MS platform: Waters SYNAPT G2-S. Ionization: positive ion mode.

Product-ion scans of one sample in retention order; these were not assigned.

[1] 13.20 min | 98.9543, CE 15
<m_z>58.2614</m_z>
<intensity>999</intensity>

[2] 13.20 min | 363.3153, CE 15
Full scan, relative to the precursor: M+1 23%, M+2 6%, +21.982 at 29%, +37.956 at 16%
<m_z>348.2019 324.0699 323.1142 310.7395 291.8271 233.1493 195.1142 173.0358 107.0536 89.0511</m_z>
<intensity>661 695 915 695 661 762 830 847 712 999</intensity>

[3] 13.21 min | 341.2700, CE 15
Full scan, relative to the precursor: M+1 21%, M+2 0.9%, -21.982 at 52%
<m_z>341.2692 325.2090 298.1639 285.0912 218.8858 187.8795 184.0493 114.0845 105.0626 92.0502</m_z>
<intensity>999 191 160 311 136 139 247 163 163 139</intensity>

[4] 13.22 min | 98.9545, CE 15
<m_z>96.9575 91.5945 91.4728 77.8975</m_z>
<intensity>454 515 818 999</intensity>

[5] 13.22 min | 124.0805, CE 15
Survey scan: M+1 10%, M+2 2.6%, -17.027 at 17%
<m_z>77.3521</m_z>
<intensity>999</intensity>

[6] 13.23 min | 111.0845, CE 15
<m_z>97.0572 89.9942 88.9955 85.0685 70.0591</m_z>
<intensity>567 810 363 257 999</intensity>

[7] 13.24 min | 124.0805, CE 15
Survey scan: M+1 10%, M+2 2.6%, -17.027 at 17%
<m_z>124.0786 70.0590</m_z>
<intensity>932 999</intensity>

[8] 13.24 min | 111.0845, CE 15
<m_z>101.9031 99.9206 98.9546 78.9917</m_z>
<intensity>438 301 999 479</intensity>

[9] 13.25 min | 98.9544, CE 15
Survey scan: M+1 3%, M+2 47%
<m_z>96.2509 82.3988 67.6745 63.0047</m_z>
<intensity>555 999 355 311</intensity>

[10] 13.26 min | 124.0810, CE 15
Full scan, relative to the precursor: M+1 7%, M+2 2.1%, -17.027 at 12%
<m_z>116.0683 106.9869 84.0716 83.0530</m_z>
<intensity>812 593 999 812</intensity>

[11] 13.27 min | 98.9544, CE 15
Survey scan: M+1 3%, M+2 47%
<m_z>79.6070 69.3616</m_z>
<intensity>999 518</intensity>

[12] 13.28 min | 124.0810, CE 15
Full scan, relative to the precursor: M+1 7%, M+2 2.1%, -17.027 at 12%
<m_z>124.0827 111.0701 96.0607</m_z>
<intensity>999 368 189</intensity>

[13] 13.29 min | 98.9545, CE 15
<m_z>85.2966 59.1726 58.9614 54.8903 52.3047</m_z>
<intensity>848 999 283 679 283</intensity>

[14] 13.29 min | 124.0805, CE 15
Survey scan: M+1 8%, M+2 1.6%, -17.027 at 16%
<m_z>124.0809 76.1402 75.4143</m_z>
<intensity>999 388 581</intensity>

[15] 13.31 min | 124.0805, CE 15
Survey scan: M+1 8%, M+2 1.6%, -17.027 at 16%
<m_z>124.0796 110.0747 83.0525</m_z>
<intensity>999 223 329</intensity>

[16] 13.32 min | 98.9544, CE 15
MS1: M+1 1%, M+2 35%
<m_z>69.2224</m_z>
<intensity>999</intensity>

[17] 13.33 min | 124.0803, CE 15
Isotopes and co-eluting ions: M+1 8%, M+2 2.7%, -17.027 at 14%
<m_z>124.0801 97.0680 80.0424 72.9530 67.0350</m_z>
<intensity>839 999 480 599 739</intensity>

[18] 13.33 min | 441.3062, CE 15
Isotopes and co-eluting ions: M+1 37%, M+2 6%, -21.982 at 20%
<m_z>441.3058 425.3512 341.7552 297.1949 278.2226 214.1051 170.0988 155.0813 150.0949 133.0793</m_z>
<intensity>999 88 90 130 113 86 123 84 212 84</intensity>

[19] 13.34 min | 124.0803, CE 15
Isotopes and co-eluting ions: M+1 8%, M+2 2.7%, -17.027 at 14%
<m_z>124.0810 107.0524</m_z>
<intensity>795 999</intensity>

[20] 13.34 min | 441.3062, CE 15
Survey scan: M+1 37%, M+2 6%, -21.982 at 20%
<m_z>441.3118 402.1894 349.1775 290.6891 243.0816 203.1502 178.1168 177.1196 120.0871 109.0925</m_z>
<intensity>999 355 455 561 499 355 424 493 405 618</intensity>

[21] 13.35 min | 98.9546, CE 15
<m_z>88.2288 74.9689 70.1750</m_z>
<intensity>999 927 785</intensity>

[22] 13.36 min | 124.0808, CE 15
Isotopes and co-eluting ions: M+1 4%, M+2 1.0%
<m_z>124.0809 105.1500 80.6481</m_z>
<intensity>999 647 442</intensity>

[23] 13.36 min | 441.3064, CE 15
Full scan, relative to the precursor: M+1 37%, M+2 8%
<m_z>441.3039 428.3148 400.9982 303.1223 271.8854 205.1195 169.0055 147.0591 144.0057 100.0660</m_z>
<intensity>999 96 91 89 107 120 85 96 91 81</intensity>

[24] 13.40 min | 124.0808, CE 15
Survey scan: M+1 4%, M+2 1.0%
<m_z>124.0811 111.0868 90.6446</m_z>
<intensity>999 728 583</intensity>

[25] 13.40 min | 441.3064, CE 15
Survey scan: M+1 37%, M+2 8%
<m_z>441.3029 422.3376 397.2824 343.1470 341.0214 317.1693 269.1509 175.1187 171.0964 111.0376</m_z>
<intensity>488 999 413 371 660 487 371 396 363 710</intensity>

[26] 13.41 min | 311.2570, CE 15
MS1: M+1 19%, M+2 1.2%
<m_z>311.2601 311.2529 293.7244 272.2411 265.1211 254.0444 240.1337 169.0569 139.1070 121.0948</m_z>
<intensity>999 351 261 293 275 220 171 181 195 255</intensity>

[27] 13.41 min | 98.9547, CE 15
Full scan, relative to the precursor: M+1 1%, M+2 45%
<m_z>63.0204</m_z>
<intensity>999</intensity>

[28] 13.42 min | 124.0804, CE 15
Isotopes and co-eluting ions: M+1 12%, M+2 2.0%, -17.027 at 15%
<m_z>123.0885 123.0570</m_z>
<intensity>999 999</intensity>

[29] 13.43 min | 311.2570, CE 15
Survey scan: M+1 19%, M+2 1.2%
<m_z>311.2556 295.2013 257.8965 241.0857 217.0828 200.1087 194.1036 184.0630 156.9651 105.0650</m_z>
<intensity>999 159 78 152 91 74 133 74 182 74</intensity>

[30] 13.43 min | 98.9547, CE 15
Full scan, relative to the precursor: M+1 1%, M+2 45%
<m_z>61.9828</m_z>
<intensity>999</intensity>

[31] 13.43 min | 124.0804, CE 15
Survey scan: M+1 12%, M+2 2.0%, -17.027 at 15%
<m_z>124.0811 124.0471</m_z>
<intensity>999 310</intensity>

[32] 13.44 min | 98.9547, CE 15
<m_z>91.5778 87.3937 74.7270 74.6769 69.4742 51.7060</m_z>
<intensity>180 135 159 180 999 207</intensity>

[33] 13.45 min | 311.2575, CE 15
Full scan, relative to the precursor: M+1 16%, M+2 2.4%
<m_z>311.2570 275.1870 199.0938 176.9829 173.0940 159.0578 149.0792 121.0930 79.0290 66.9358</m_z>
<intensity>999 227 217 294 236 299 159 169 265 183</intensity>

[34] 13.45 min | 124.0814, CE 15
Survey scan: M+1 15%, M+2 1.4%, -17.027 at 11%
<m_z>124.0812 109.0573 83.0536</m_z>
<intensity>999 547 666</intensity>

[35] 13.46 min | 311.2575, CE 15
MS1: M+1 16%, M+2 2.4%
<m_z>311.2610 311.2543 296.2937 251.0072 225.1530 209.8910 198.0401 190.0975 181.1051 109.0952</m_z>
<intensity>550 999 416 535 290 617 365 378 302 290</intensity>

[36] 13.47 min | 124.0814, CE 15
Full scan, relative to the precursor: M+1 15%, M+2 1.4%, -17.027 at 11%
<m_z>111.0722 97.0699 95.0523</m_z>
<intensity>999 513 702</intensity>

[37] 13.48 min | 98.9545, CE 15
<m_z>95.8017 89.2411 81.3753 80.0751 62.0809 55.2473</m_z>
<intensity>369 384 230 999 722 230</intensity>

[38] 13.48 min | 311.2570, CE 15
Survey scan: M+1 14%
<m_z>311.2571 256.8448 240.9473 227.1314 227.1018 223.1095 173.0763 171.1035 110.0956 108.0737</m_z>
<intensity>999 202 157 208 160 183 205 150 154 160</intensity>

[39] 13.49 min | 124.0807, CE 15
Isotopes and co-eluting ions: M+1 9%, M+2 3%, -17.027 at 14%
<m_z>124.0789</m_z>
<intensity>999</intensity>

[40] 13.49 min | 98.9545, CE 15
<m_z>58.0391</m_z>
<intensity>999</intensity>

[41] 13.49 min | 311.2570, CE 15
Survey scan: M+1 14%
<m_z>311.2557 248.9855 232.8859 179.7938 130.1155 122.0517 121.0577 118.0571 92.0506 83.0780</m_z>
<intensity>999 246 308 298 246 355 445 312 312 478</intensity>

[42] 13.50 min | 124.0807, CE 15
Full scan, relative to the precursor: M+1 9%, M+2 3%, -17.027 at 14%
<m_z>124.0797 84.0495</m_z>
<intensity>999 698</intensity>

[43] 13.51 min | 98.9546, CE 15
<m_z>87.5341 58.9575 55.3004 51.7385</m_z>
<intensity>999 317 932 203</intensity>

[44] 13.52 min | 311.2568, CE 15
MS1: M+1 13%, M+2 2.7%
<m_z>311.2577 272.9412 248.9874 242.0912 203.1224 201.1150 162.0740 157.0842 139.1103 120.0484</m_z>
<intensity>999 158 101 64 159 83 122 72 94 64</intensity>

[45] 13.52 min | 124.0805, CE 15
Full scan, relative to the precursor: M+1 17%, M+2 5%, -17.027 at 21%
<m_z>124.1055 124.0811</m_z>
<intensity>451 999</intensity>

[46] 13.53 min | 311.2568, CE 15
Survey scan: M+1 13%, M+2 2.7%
<m_z>311.2572 297.1285 296.2086 269.1751 241.8791 237.0875 236.0253 179.1712 144.0871 91.0471</m_z>
<intensity>759 754 980 594 566 594 773 566 999 518</intensity>

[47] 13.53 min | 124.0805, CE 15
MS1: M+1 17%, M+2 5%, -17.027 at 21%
<m_z>124.0831 82.0453</m_z>
<intensity>999 531</intensity>

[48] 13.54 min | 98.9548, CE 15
<m_z>70.2034 65.7437 54.3556</m_z>
<intensity>999 526 486</intensity>

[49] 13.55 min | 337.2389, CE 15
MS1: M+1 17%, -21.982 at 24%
<m_z>337.2419 282.9927 267.1760 257.2021 221.1104 193.7743 176.0892 141.0989 124.1152 83.0295</m_z>
<intensity>877 469 540 938 999 418 601 438 408 591</intensity>

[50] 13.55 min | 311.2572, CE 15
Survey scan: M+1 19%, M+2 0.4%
<m_z>311.2534 295.3215 227.1345 211.0706 199.0837 139.1080 126.0985 110.0633 107.0787 67.0475</m_z>
<intensity>786 439 397 595 361 539 482 475 404 999</intensity>

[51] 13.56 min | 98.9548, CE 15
<m_z>72.3396</m_z>
<intensity>999</intensity>

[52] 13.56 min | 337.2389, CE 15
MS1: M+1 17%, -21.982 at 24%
<m_z>337.2386 321.1531 318.1495 279.0378 255.0787 228.0532 226.2860 204.0811 120.8756 118.0594</m_z>
<intensity>999 245 235 255 363 417 240 274 245 230</intensity>

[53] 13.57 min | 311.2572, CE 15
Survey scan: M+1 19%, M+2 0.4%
<m_z>271.2657 268.2631 254.2486 243.0717 209.0312 149.0193 139.1062 121.0926 97.0574 95.0767</m_z>
<intensity>418 621 418 892 836 520 999 514 904 746</intensity>

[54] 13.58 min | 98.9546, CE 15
<m_z>97.3850 90.2615 90.2392 85.3853 71.2687</m_z>
<intensity>223 786 328 999 531</intensity>

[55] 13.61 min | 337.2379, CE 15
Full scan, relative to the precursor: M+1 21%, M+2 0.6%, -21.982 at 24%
<m_z>322.3174 261.1571 212.1195 210.0359 209.9613 171.1142 160.1098 110.0762 107.0777 84.0735</m_z>
<intensity>999 368 578 390 473 398 818 390 413 383</intensity>

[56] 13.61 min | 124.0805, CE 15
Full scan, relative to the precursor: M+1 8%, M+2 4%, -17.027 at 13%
<m_z>124.0830 110.0647 109.0693 107.0819 83.0525</m_z>
<intensity>216 324 999 432 348</intensity>

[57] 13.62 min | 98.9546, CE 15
<m_z>98.0304</m_z>
<intensity>999</intensity>

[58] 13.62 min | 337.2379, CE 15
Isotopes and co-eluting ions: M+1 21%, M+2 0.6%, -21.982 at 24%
<m_z>337.2409 322.3115 315.1607 299.1264 222.9341 221.9174 206.1207 171.8692 154.1183 76.0707</m_z>
<intensity>136 999 182 186 186 159 468 191 168 164</intensity>

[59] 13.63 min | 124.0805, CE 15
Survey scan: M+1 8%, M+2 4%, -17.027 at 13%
<m_z>124.0789 85.0444</m_z>
<intensity>999 967</intensity>

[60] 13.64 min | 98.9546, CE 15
<m_z>78.6370 60.2416</m_z>
<intensity>852 999</intensity>

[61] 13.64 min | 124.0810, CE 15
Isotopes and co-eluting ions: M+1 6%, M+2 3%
<m_z>124.0816 107.0534 98.0638 87.0484</m_z>
<intensity>656 999 468 937</intensity>

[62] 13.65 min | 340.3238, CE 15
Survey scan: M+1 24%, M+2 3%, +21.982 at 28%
<m_z>323.3188 322.3106 317.1790 258.8560 257.2694 243.1006 182.0783 162.0600 143.0796 128.0621</m_z>
<intensity>398 999 380 469 362 557 460 469 575 393</intensity>

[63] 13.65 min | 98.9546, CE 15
<m_z>63.0430</m_z>
<intensity>999</intensity>

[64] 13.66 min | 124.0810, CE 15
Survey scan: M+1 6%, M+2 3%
<m_z>124.0821 110.0747 88.7152</m_z>
<intensity>999 196 187</intensity>

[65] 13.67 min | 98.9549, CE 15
<m_z>76.8944 50.4869</m_z>
<intensity>279 999</intensity>

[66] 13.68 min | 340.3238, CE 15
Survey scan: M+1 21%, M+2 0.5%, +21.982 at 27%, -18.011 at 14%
<m_z>325.2434 322.3071 320.0169 263.1812 212.0531 187.0014 157.9638 141.0638 128.0521 122.9673</m_z>
<intensity>349 585 473 337 337 999 485 520 384 360</intensity>

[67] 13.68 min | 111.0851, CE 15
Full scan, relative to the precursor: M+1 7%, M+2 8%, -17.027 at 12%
<m_z>111.0849 83.2817 80.0421 66.0572 54.5523</m_z>
<intensity>999 108 82 142 112</intensity>

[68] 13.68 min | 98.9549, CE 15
<m_z>77.9787</m_z>
<intensity>999</intensity>

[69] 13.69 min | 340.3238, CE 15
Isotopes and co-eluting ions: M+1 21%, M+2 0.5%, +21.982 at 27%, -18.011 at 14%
<m_z>325.2207 302.8890 293.1902 274.0749 264.1703 261.8746 180.0627 177.1194 107.0777 93.0639</m_z>
<intensity>983 602 777 999 729 888 919 587 571 682</intensity>

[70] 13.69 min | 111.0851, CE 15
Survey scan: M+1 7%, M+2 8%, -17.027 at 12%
<m_z>103.4049 94.0348 74.6211 70.6203</m_z>
<intensity>636 999 327 345</intensity>

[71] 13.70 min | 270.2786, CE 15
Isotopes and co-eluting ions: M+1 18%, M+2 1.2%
<m_z>270.2801 243.0628 241.0658 240.0582 225.0357 217.8772 214.0393 213.0321 184.0296 158.1481</m_z>
<intensity>999 118 217 126 181 108 118 292 259 282</intensity>

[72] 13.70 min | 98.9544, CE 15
<m_z>87.9358 75.9736 75.1962 74.7194 72.8139</m_z>
<intensity>614 999 176 274 253</intensity>

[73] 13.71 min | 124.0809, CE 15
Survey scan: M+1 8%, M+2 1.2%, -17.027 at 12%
<m_z>124.0794 107.0548 92.0420 83.0545</m_z>
<intensity>999 133 146 244</intensity>

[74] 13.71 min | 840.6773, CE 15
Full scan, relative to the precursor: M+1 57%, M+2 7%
<m_z>840.6757 797.6615 246.1843 228.2016 227.1981 222.1682</m_z>
<intensity>574 31 32 82 999 30</intensity>

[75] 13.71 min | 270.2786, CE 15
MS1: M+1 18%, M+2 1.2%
<m_z>270.2786 242.0680 226.0383 225.0371 214.0341 213.0344 213.0277 186.0266 184.0291 158.1482</m_z>
<intensity>999 278 300 98 128 156 107 218 173 183</intensity>

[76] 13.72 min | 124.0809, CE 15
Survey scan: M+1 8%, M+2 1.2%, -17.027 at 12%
<m_z>110.0632</m_z>
<intensity>999</intensity>

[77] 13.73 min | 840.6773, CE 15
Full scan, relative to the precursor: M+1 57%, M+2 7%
<m_z>840.6760 228.2042 228.1966 227.1981</m_z>
<intensity>516 71 46 999</intensity>

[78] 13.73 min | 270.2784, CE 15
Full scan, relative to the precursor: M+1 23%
<m_z>270.2788 243.0591 242.0697 226.0388 225.0350 213.0340 197.0354 184.0301 165.0652 158.1491</m_z>
<intensity>999 199 285 177 202 275 133 351 142 159</intensity>

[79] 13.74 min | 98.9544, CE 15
<m_z>81.0374 78.3696</m_z>
<intensity>897 999</intensity>

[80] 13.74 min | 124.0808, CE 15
<m_z>124.0802 51.9736</m_z>
<intensity>999 352</intensity>

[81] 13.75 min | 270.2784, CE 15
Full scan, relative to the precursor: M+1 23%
<m_z>270.2784 242.0685 241.0660 241.0455 213.0337 186.0244 185.0356 184.0294 171.1451 158.1488</m_z>
<intensity>999 524 492 233 304 185 378 283 193 285</intensity>

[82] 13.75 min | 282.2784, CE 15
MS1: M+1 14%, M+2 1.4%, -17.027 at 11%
<m_z>257.0618 241.0713 239.0502 215.8835 198.1755 174.8545 172.8600 165.9806 110.0649 69.0639</m_z>
<intensity>719 536 649 629 514 729 639 470 539 999</intensity>

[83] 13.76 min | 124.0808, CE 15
<m_z>124.0799 104.9462 82.0586 54.9213</m_z>
<intensity>999 613 409 818</intensity>

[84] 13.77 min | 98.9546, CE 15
<m_z>92.3032 89.1516 84.0703 79.9847 68.4790</m_z>
<intensity>642 357 452 357 999</intensity>

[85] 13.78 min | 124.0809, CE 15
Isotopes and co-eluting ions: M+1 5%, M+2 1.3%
<m_z>124.0827 111.0874 109.0348 83.0525 81.0371</m_z>
<intensity>558 999 418 511 767</intensity>

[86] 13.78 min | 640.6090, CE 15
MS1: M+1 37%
<m_z>640.6099 636.8881 510.4766 311.2970 284.2668 283.2635 256.2319 255.2265</m_z>
<intensity>620 36 40 137 325 999 44 50</intensity>

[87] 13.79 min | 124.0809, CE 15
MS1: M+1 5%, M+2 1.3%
<m_z>124.0796 111.1987 107.0543 99.0572</m_z>
<intensity>999 251 151 126</intensity>

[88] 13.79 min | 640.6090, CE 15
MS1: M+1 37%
<m_z>640.6081 634.2516 405.9530 312.3034 311.2963 284.2676 284.2595 283.2621 255.2287 241.0652</m_z>
<intensity>422 47 43 50 245 115 40 999 106 47</intensity>

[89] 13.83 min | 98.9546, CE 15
<m_z>69.1266 66.7904 65.8920</m_z>
<intensity>956 999 803</intensity>

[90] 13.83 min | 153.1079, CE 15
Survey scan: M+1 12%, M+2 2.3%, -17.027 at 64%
<m_z>153.1079 142.0520 129.0329 111.0859 111.0713 103.1182 99.0616 95.0576</m_z>
<intensity>546 886 528 302 283 374 565 999</intensity>

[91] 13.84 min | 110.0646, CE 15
<m_z>110.0641 99.0224 98.9542 82.9331 72.9284</m_z>
<intensity>365 307 365 613 999</intensity>

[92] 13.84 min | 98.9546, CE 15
<m_z>88.8853</m_z>
<intensity>999</intensity>

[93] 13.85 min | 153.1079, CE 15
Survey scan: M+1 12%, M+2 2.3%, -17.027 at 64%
<m_z>153.1059 136.0812 130.0621 123.0498 122.0714 111.9600 97.0721 97.0667 95.0523</m_z>
<intensity>999 422 408 900 295 295 334 166 492</intensity>

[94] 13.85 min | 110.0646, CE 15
<m_z>110.0632 96.0500 84.0470 81.9305</m_z>
<intensity>532 777 999 355</intensity>

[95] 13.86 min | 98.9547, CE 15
<m_z>80.0154 64.7631 59.8774 58.6123</m_z>
<intensity>487 999 445 250</intensity>

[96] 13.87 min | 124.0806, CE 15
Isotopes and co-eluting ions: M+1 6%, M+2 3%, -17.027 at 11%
<m_z>124.0801 113.3588 112.4547 111.0837 107.0532 70.1494 63.7979</m_z>
<intensity>859 265 437 406 999 307 250</intensity>

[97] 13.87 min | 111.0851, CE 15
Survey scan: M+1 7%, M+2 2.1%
<m_z>109.0679 99.9438 98.9530 95.9447 84.9395 83.0534</m_z>
<intensity>597 373 999 358 414 567</intensity>

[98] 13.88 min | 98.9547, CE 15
<m_z>81.4883</m_z>
<intensity>999</intensity>

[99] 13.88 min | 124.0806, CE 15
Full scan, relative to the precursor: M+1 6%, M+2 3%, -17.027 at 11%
<m_z>117.5314 96.7238 83.0399 82.0576</m_z>
<intensity>754 509 999 622</intensity>

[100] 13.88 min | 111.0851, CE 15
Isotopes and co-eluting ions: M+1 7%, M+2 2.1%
<m_z>98.9543 96.0735 90.9444 83.9306</m_z>
<intensity>999 380 444 555</intensity>
